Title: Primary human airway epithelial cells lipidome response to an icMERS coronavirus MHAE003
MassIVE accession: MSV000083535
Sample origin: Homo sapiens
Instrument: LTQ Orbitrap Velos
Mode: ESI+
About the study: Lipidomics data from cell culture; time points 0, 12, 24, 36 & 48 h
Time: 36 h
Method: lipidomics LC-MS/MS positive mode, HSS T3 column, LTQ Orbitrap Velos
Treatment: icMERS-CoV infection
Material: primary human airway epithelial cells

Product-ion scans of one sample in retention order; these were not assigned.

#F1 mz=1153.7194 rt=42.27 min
1137.0554 615
1136.0260 999
1124.0027 557
1109.7794 612
1098.9746 481
1096.1921 527
1030.0717 417
805.9215 462
796.4310 586
775.4615 602

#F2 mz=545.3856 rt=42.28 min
529.5640 470
528.6163 481
527.7427 266
501.5203 187
500.6062 133
490.5880 162
489.7915 376
488.5636 105
487.4977 999
308.2676 170

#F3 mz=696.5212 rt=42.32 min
678.6882 46
637.7531 54
636.6083 69
598.7941 31
597.5654 31
364.3817 124
333.3914 38
210.9135 60
210.2228 999
184.2121 37

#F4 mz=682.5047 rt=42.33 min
664.7867 73
622.6990 23
520.6385 253
504.6840 104
503.8280 22
490.7095 22
265.1795 33
197.0298 43
196.2168 999
195.1212 101

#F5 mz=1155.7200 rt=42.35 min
1147.2010 291
1138.1927 999
1095.7789 291
1068.8440 227
1044.0131 366
1035.9911 655
1026.3467 366
898.7990 232
813.8179 221
763.5618 259

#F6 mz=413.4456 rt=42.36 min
398.4621 99
397.4792 999
395.6583 96
372.8165 156
359.3044 110
355.3865 166
327.6867 212
327.0776 114
313.2192 103
300.6965 109

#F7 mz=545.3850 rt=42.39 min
528.5509 92
527.7157 442
526.6118 156
502.1546 129
500.4290 367
489.5752 999
488.7612 319
487.7562 268
433.5033 165
421.4568 105

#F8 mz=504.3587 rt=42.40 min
487.5846 386
485.5130 105
470.5540 68
459.5301 78
448.4535 999
447.4550 328
446.5067 76
392.3982 140
391.3005 57
203.2125 52

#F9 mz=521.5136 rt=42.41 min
504.5913 999
502.8322 386
485.7960 194
476.5751 171
475.7531 135
466.7003 179
465.5038 936
463.7403 852
283.3551 235
237.2921 657

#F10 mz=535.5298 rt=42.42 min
519.1720 910
517.6197 470
503.2612 230
490.5236 562
489.5009 127
479.4047 999
423.2844 78
313.3405 52
299.3050 42
281.1515 160

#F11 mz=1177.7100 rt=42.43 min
1177.7052 77
1159.6967 31
1133.7179 84
886.6123 999
885.6099 453
884.6073 145
724.5585 27
723.5563 20
722.5511 12
639.1881 13

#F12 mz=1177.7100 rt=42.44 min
1160.0131 57
1134.1067 19
887.8851 32
886.8970 999
885.9325 426
885.0060 152

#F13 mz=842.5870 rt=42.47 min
786.3965 545
730.3346 165
482.2346 207
481.2312 184
384.2579 148
370.1856 505
369.1825 862
362.2764 146
313.1189 116
184.0731 999

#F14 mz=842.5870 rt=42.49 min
824.7900 714
808.7766 281
786.6021 999
785.7244 90
730.5948 109
728.7445 123
657.7621 456
482.3894 328
481.4565 317
369.2410 112

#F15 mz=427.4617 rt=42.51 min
399.3719 48
371.4130 999
367.3991 47
315.3007 146
297.3665 39
287.3389 90
233.2715 228
221.2025 283
185.2305 45
129.0590 53

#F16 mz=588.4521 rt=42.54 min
579.6049 805
571.6726 264
570.7538 999
569.8258 187
532.5730 229
530.7139 221
528.8268 181
489.5373 489
488.5284 295
487.5181 369

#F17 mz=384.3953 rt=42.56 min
337.2066 999
329.3337 117
324.3435 186
293.9387 119
281.2251 159
255.2775 142
237.2339 128
229.2571 140
216.2613 188
175.1217 396

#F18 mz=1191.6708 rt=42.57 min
1191.6731 75
1147.6833 44
900.5799 585
542.2994 648
392.2474 43
380.2468 145
321.0490 156
279.0386 340
261.0280 999
170.9962 55

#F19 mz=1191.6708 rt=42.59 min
1174.0089 153
901.7996 17
900.8130 999
882.7832 55
780.7334 93
762.6619 24
662.4960 28
644.5018 17
542.4067 261
380.3221 22

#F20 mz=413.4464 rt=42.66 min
396.4620 999
371.4532 303
367.4439 793
366.4328 335
357.3387 917
313.3503 200
301.2951 477
287.3035 568
269.2992 171
245.2812 374

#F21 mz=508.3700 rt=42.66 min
490.4689 79
314.3414 999
151.1480 25
140.1069 116
138.1279 41
123.1167 38
111.1171 25
109.1011 45
97.1013 31
95.0857 22

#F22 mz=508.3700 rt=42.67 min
491.5466 145
490.6714 999
489.7215 239
472.6898 119
462.8689 49
460.7470 64
450.6723 45
448.3894 47
315.1322 795
183.1022 55

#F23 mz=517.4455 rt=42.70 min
501.6694 86
500.5526 167
499.5953 999
481.6829 93
474.6971 73
471.6849 77
461.4230 433
457.6778 68
406.4111 426
331.3894 71

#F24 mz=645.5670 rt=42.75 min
628.6497 240
627.6301 305
609.5933 52
600.6383 55
589.5924 67
587.6058 109
559.6534 38
558.6290 999
533.5208 66
475.3053 49

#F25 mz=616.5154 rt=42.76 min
599.6253 537
598.7438 999
597.7900 466
571.6824 274
560.6517 285
559.7057 401
558.6498 976
503.6103 307
476.4596 553
475.4720 324

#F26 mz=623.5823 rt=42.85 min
606.6462 96
605.6365 201
587.6335 35
578.7173 50
567.5088 329
565.6867 73
563.5634 58
547.6812 433
511.4095 57
286.3034 999

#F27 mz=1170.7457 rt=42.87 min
1155.0222 472
1153.9719 999
1144.2559 630
1041.9841 389
915.8424 289
849.8259 506
831.5326 462
817.3284 482
793.8839 319
532.1193 314

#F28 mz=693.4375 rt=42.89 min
693.4401 53
665.4318 198
637.3671 17
635.3857 113
579.3225 110
523.2604 32
457.2504 137
401.1880 59
185.0768 28
184.0732 999

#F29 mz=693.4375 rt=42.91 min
676.8631 40
675.6994 422
675.0731 112
665.6794 205
657.8240 34
637.6476 115
636.6978 49
635.5510 999
619.7147 35
184.0768 145

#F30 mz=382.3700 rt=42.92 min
365.4451 999
363.6983 214
350.3280 123
334.3834 76
327.2582 119
320.3096 118
310.6885 113
294.7094 56
244.2962 74
151.1470 60

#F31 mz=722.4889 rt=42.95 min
705.7281 146
704.8152 128
703.8629 62
663.6342 119
659.7477 40
635.6027 999
581.7637 54
364.3965 72
359.4276 35
333.3641 67

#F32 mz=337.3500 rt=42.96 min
319.3905 999
263.3086 126
245.3016 159
165.1972 138
151.1772 215
123.0706 193
111.1342 177
109.1200 170
97.0824 139
95.1313 145

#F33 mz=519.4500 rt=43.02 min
503.6507 591
503.0225 46
408.1502 75
407.4584 999
252.3038 45

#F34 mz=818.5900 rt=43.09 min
801.8923 51
800.8130 999
784.8329 307
782.8705 31
633.8586 174
482.3890 162
481.4191 127
458.5089 113
457.4306 160
184.1018 89

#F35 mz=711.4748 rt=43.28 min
694.6750 999
693.8779 594
655.6857 246
654.8481 111
653.7240 203
652.8018 200
651.5884 192
613.7714 112
575.8326 107
517.6636 147

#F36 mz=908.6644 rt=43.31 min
891.8810 259
890.9551 46
559.4987 20
531.4728 23
515.5154 44
487.4527 35
387.3810 12
255.3022 999
227.8366 50
227.2204 699

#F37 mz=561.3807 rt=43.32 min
544.7474 72
543.7465 999
542.7769 332
525.8410 87
515.6614 112
505.5773 230
504.7669 224
503.5973 126
501.6603 153
407.6513 98

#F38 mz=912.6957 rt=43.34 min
895.8683 91
894.7729 21
827.6537 36
359.3285 39
299.3004 44
271.3027 27
256.0041 100
255.2675 999
227.8576 55
227.2386 689

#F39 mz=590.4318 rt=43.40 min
510.0937 374
447.2676 604
299.8741 348
291.2307 999
247.2073 467
203.2564 432
185.9192 368
165.0910 691
133.0857 985
123.1166 467

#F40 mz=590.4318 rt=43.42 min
573.6259 999
572.7247 864
571.7685 198
534.7079 219
533.9750 127
532.8495 127
531.8297 122
527.7508 94
505.5732 113
503.5554 253

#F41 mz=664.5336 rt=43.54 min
647.7057 211
646.7764 79
645.9392 30
608.6024 999
607.5646 167
552.5569 126
551.6023 48
359.4421 62
227.9116 321
184.1571 90

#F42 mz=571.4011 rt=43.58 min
562.9283 174
554.5928 216
553.6713 999
552.7004 718
525.6160 118
515.5023 338
514.5488 238
511.3485 143
440.7227 96
371.4355 107

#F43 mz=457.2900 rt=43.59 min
457.2857 999
401.2239 363
345.1616 40
216.2321 9
203.1387 8
188.2007 7
171.1126 8
149.0597 15
127.1118 8
109.1011 16

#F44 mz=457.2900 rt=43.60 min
439.4816 63
402.4732 25
401.3343 999
345.2409 44
247.2993 11
203.1600 13

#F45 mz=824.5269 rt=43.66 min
807.7382 79
806.7421 527
790.7449 63
766.7902 76
765.7034 999
739.8748 53
722.7289 81
683.7928 53
641.7697 65
184.0947 541

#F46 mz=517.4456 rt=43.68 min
499.5450 30
461.5214 32
406.1871 70
405.4701 999
251.3175 15

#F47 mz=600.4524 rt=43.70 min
583.5445 389
582.7237 999
581.8005 303
558.5840 177
544.5554 151
543.7543 203
513.5289 447
487.5800 155
415.4088 169
360.3547 157

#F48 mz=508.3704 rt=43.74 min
493.7168 34
491.6611 88
490.6609 999
489.6570 156
472.7151 137
462.6503 59
461.7622 37
449.5490 26
316.0631 27
315.3253 148

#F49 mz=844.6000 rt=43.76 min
826.4822 33
562.4908 108
284.0220 93
283.0185 494
264.2695 32
228.2039 55
227.2002 221
199.1686 86
184.0730 999
146.9811 35

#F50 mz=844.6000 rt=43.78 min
827.8136 56
826.8113 999
810.8455 320
730.7738 162
724.8380 69
698.7507 56
659.8269 925
584.7201 69
283.2917 103
184.2133 83

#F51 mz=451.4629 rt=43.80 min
432.6628 87
419.6685 83
395.4773 561
391.4792 126
377.4449 147
183.2179 66
155.1608 754
140.1806 999
123.1511 274
99.0954 760

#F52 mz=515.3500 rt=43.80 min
515.3562 133
500.4067 12
459.2930 999
458.2904 279
443.3855 22
442.3792 13
403.2324 153
402.2276 105
401.2249 16
149.0601 14

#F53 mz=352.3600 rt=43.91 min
335.4116 391
293.2433 105
254.3213 999
250.2813 92
232.2768 101
208.2331 170
184.2148 405
170.2024 329
156.1772 157
125.1605 121

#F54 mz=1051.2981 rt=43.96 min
1034.0956 645
1033.0940 362
966.7218 999
948.5552 517
939.1169 632
927.3077 559
921.8746 583
839.8973 371
745.7719 898
448.1584 428

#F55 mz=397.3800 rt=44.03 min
388.8205 76
354.4044 112
342.1955 72
341.3983 999
340.4136 325
338.7094 337
324.3866 80
323.3946 487
229.2335 147
129.1626 149

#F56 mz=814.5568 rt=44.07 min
797.7217 64
796.8069 859
780.8624 160
778.9076 109
755.8059 137
740.6935 68
727.7373 96
629.7817 999
501.6677 59
184.1324 193

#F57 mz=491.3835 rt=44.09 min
474.5736 316
463.5270 483
460.6521 372
455.5594 490
435.5130 563
434.7968 392
433.4443 999
417.5005 427
401.4811 200
123.1058 188

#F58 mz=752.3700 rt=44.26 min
665.4109 239
579.3152 62
574.9512 59
552.3372 75
368.3502 97
278.1606 57
276.0921 69
227.2009 82
184.0730 999
115.0746 96

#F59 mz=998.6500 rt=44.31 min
980.9581 999
913.7438 213
887.1024 157
878.7927 254
858.8864 138
836.9242 117
818.7719 227
511.4372 153
493.6641 115
492.5569 131

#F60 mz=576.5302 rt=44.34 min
559.7357 434
558.7000 999
557.7155 379
531.7018 110
522.1187 149
520.7578 261
518.7064 359
517.7480 190
516.5609 136
463.5356 318

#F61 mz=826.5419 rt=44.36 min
808.8549 999
783.8512 94
767.8729 170
741.7383 91
714.8994 124
713.8269 131
685.8337 129
641.8550 254
184.9053 80
184.1242 928

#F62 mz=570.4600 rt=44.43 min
570.4630 571
395.3708 46
370.3586 291
369.3556 999
368.3523 430
329.3245 66
312.2978 73
311.2946 40
124.1202 176
123.1169 407

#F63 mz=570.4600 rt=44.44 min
552.6559 71
452.5257 52
395.4833 143
371.0390 84
370.4055 999
285.3299 27
284.3083 30
242.2364 26
241.2605 44
123.1571 62

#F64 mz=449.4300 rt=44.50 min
432.5100 156
393.4632 999
379.6797 106
305.3074 81
179.2196 141
163.1862 74
151.1776 248
137.1616 105
123.1363 497
109.1228 123

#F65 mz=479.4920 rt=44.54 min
460.5375 82
443.6617 55
434.4746 412
433.4895 68
423.4367 171
420.6857 28
404.6569 27
341.4182 20
140.1765 999
123.0892 25

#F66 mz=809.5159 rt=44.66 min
801.0431 470
792.7563 455
791.8005 544
774.6986 186
750.7931 999
749.7938 373
724.7943 331
686.8110 136
678.2123 141
184.1909 270

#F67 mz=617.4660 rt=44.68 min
600.6498 154
599.7159 999
581.8528 99
572.6382 93
561.5469 547
559.5164 375
557.7536 180
529.7369 146
505.5936 324
504.6615 101

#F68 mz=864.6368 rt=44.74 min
847.7078 392
805.7278 43
722.6257 23
531.5258 18
515.5391 39
487.3923 34
485.3818 13
255.3050 999
227.9209 24
227.2276 689

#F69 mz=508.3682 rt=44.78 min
491.5806 846
489.6951 999
480.7630 220
473.7112 279
472.6804 571
471.7939 175
461.8751 211
452.4406 796
451.5456 271
450.0073 167

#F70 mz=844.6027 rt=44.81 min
826.7792 999
810.8438 336
808.8191 86
690.6857 140
659.7428 730
484.4701 136
483.3949 78
482.3505 133
481.3482 135
227.2650 80

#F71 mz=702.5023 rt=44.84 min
685.7428 46
684.8076 79
683.8354 30
644.7586 16
639.6444 29
604.7936 15
540.8097 63
503.5564 20
364.3726 60
184.1085 999

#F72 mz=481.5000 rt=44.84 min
481.5005 83
142.1502 36
141.1467 504
140.1433 999
140.1100 14

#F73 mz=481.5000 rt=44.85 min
466.6753 999
463.6435 194
462.6336 118
406.6276 150
284.5204 86
141.2306 394
140.1991 828

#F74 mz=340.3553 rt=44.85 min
323.3605 125
322.3994 999
284.3304 53
263.3252 36
228.2437 20
136.1763 24
128.1487 29
102.0806 213
100.1353 221
86.0977 270

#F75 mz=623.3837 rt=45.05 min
623.3832 14
567.3229 238
511.2606 999
455.1978 620
399.1354 91

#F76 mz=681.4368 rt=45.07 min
664.6774 136
663.7331 469
662.7748 212
625.5694 280
624.6481 150
623.7932 159
622.7084 132
618.8051 137
569.5956 999
424.4824 206

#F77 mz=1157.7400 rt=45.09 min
1141.0735 142
1139.3105 48
1122.0205 30
1045.6921 36
885.9719 32
736.7351 30
691.7935 33
283.3422 55
256.3191 320
255.2696 999

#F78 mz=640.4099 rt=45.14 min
623.6279 573
622.7087 999
621.9291 174
596.8555 210
584.5836 429
582.6740 352
580.4708 177
577.7205 287
568.7603 256
550.8254 279

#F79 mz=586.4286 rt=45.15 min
567.5796 130
514.4312 216
320.1253 999
256.8544 109
238.8927 125
229.0303 113
182.9313 120
166.1226 656
140.1432 147
130.8564 112

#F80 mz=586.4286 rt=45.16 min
569.5853 388
568.6563 999
567.7886 175
550.6929 152
541.6541 176
530.5533 268
528.6850 123
526.4867 86
523.6852 118
320.2270 727

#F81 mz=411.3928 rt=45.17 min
355.4339 793
243.2916 462
217.1700 50
201.1883 51
185.1936 514
171.1812 560
153.1939 135
127.1111 122
115.1487 999
98.1204 52

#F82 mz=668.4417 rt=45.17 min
623.3828 15
567.3226 209
511.2602 999
455.1975 683
399.1352 127
119.0490 15
100.1121 10

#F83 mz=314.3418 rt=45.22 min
297.3521 14
296.4280 999

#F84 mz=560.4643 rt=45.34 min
543.6356 74
542.6756 283
541.6896 86
515.6160 40
504.6699 62
503.7056 185
502.7393 63
501.6103 43
448.5413 999
138.1570 73

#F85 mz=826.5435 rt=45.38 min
808.8478 621
768.7897 87
767.7867 165
741.7457 90
739.6349 88
724.7025 119
685.8206 83
641.7830 134
522.5654 91
184.1123 999

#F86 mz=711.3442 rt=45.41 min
694.5145 999
693.8373 140
692.6437 44
575.7402 17
475.4180 33
337.3840 36

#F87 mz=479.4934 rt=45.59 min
462.5583 98
447.4026 19
434.5082 142
423.4878 187
419.7094 32
353.4350 22
140.1250 999

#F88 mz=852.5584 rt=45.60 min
835.6238 560
834.7625 907
793.7958 510
793.0411 317
776.9066 200
765.6871 310
740.8308 206
667.8206 455
575.8054 190
287.0781 999

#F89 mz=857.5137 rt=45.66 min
839.7975 15
621.5853 16
615.7620 82
597.6751 636
576.5693 17
575.6694 475
441.3803 15
284.0171 37
283.0890 999
265.1437 22

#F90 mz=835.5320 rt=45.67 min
818.6866 357
817.8154 999
776.8267 804
775.5173 409
750.7523 728
748.8048 784
581.5424 495
575.7207 715
553.4869 426
356.2346 473

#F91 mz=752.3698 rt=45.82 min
735.7452 112
734.8423 492
733.9235 189
693.7776 161
692.6881 267
611.8230 381
391.4292 136
390.4127 999
362.4088 116
184.1279 499

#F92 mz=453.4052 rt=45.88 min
436.5190 30
397.4230 276
380.4561 999
378.8763 15
323.3379 11
96.0762 132

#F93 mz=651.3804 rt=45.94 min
633.6765 32
595.4984 999
594.5358 33
529.4924 34
475.4365 474
445.3809 126
419.3423 476
363.2878 153
177.1339 96
149.1320 45

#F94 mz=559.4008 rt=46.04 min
542.5656 113
541.6459 604
540.6498 126
523.7199 62
514.6956 54
503.5976 290
502.8414 999
499.6837 19
485.7043 26
447.2977 39

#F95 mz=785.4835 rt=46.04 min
671.3688 25
644.5320 30
600.5085 25
475.2975 60
419.2345 289
363.1719 544
313.1196 25
307.1092 57
185.0768 69
184.0733 999

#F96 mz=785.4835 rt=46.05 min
729.5603 109
727.6539 87
672.2491 46
671.5288 999
644.7927 55
615.5285 51
600.6820 119
475.4757 45
419.3005 43
184.1430 58

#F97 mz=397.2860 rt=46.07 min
379.5075 76
378.5300 64
360.5567 14
352.4878 133
351.4469 36
350.4606 66
342.1146 32
341.3765 999
340.6180 28
323.4501 15

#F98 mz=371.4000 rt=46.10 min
353.0442 37
329.0070 62
315.3086 42
310.9970 75
301.3296 27
268.9496 79
195.0359 999
171.1125 28
159.0148 30
116.9681 169

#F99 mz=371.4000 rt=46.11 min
355.2301 650
354.4267 117
353.4012 558
329.1749 999
311.3190 140
295.2772 169
259.2876 420
195.1245 439
171.2108 107
129.1164 95

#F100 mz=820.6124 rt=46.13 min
803.6923 571
802.2078 24
515.5760 43
482.4369 65
481.4210 61
460.4392 25
459.3606 24
256.0716 44
255.2970 999
227.2858 746

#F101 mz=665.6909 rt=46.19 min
648.7642 79
647.7345 400
630.8597 123
609.5983 999
608.5931 207
607.7541 189
605.7181 110
553.6734 145
541.7066 142
341.2993 236

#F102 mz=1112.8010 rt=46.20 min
283.2631 999
255.2316 487
227.2003 978
155.0701 23
133.0862 19
125.0597 12
111.0441 21
99.0440 25

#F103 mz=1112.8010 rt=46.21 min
1096.0476 293
1095.0343 22
587.6597 27
543.6011 30
415.2813 37
359.3751 20
284.0474 53
283.2907 999
255.2814 311
227.2225 190

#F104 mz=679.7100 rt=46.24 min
623.3812 34
423.3221 45
340.3571 214
188.0817 22
187.0810 153
186.0776 581
185.0769 490
184.0733 999
140.1434 26
133.0853 13

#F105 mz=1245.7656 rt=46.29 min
1229.1688 441
1228.3281 999
1203.1162 379
1132.1985 502
1131.2729 679
1120.2462 476
1104.3483 501
1042.9122 859
843.9048 450
374.4285 413

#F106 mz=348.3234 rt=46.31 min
316.3151 602
303.3188 780
266.9968 793
265.7666 389
264.1962 999
249.7728 717
182.1157 459
177.1944 429
137.1765 423
109.0780 779

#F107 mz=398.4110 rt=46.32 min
382.4275 152
380.7035 104
341.4086 36
299.2991 999
273.2913 208
255.2833 325
231.2704 370
217.2711 44
199.1307 118
129.1047 53

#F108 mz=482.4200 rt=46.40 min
466.3733 17
465.5641 999
464.7603 222
447.5411 47
165.2154 15
123.1281 18

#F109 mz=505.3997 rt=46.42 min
488.5793 65
477.5050 41
473.6713 37
460.6562 56
459.5639 60
450.5263 34
449.4502 999
448.4646 256
193.2345 33
179.2168 35

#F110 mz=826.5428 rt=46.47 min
810.0692 138
808.9200 999
792.9407 99
768.8899 98
767.8082 207
766.7711 138
739.7640 212
714.8186 88
641.8259 179
184.1081 962

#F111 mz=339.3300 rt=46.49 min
310.6757 132
228.2117 112
199.2383 999
177.2186 209
171.2153 449
143.1508 243
135.1674 629
127.1452 147
125.1691 282

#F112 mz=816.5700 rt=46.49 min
492.4771 96
476.4802 80
474.4674 54
462.4677 27
282.2792 130
264.2686 999
252.2684 108
236.2370 88
185.0768 27
184.0732 460

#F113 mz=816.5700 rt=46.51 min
799.9563 147
798.8534 628
782.8574 120
780.9561 137
631.7959 819
492.6994 999
476.6678 163
474.6533 994
463.4825 175
461.4708 144

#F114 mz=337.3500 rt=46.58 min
253.2594 135
249.3158 347
197.2219 126
151.1807 732
147.1047 117
137.1482 634
125.1373 332
113.0721 121
111.1286 798
109.1258 999

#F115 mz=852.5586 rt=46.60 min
835.8879 512
834.8917 999
832.8560 465
793.7308 266
789.7332 307
767.6010 396
765.7426 400
710.6060 249
587.8209 282
540.5095 257

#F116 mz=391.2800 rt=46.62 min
372.4426 34
363.4087 34
335.3664 174
279.8747 29
279.1773 999
261.0938 239
251.1550 29
191.2318 52
167.0680 207
149.0342 804

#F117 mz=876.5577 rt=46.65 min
859.8474 266
858.8092 999
844.9775 215
818.8556 799
817.9095 308
816.9431 195
791.6909 189
789.8733 192
691.8733 897
547.7867 232

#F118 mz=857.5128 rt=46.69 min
839.8402 25
672.9581 16
615.6925 86
598.7642 16
597.6965 685
576.5974 14
575.6901 458
283.9430 38
283.1111 999
265.1444 26
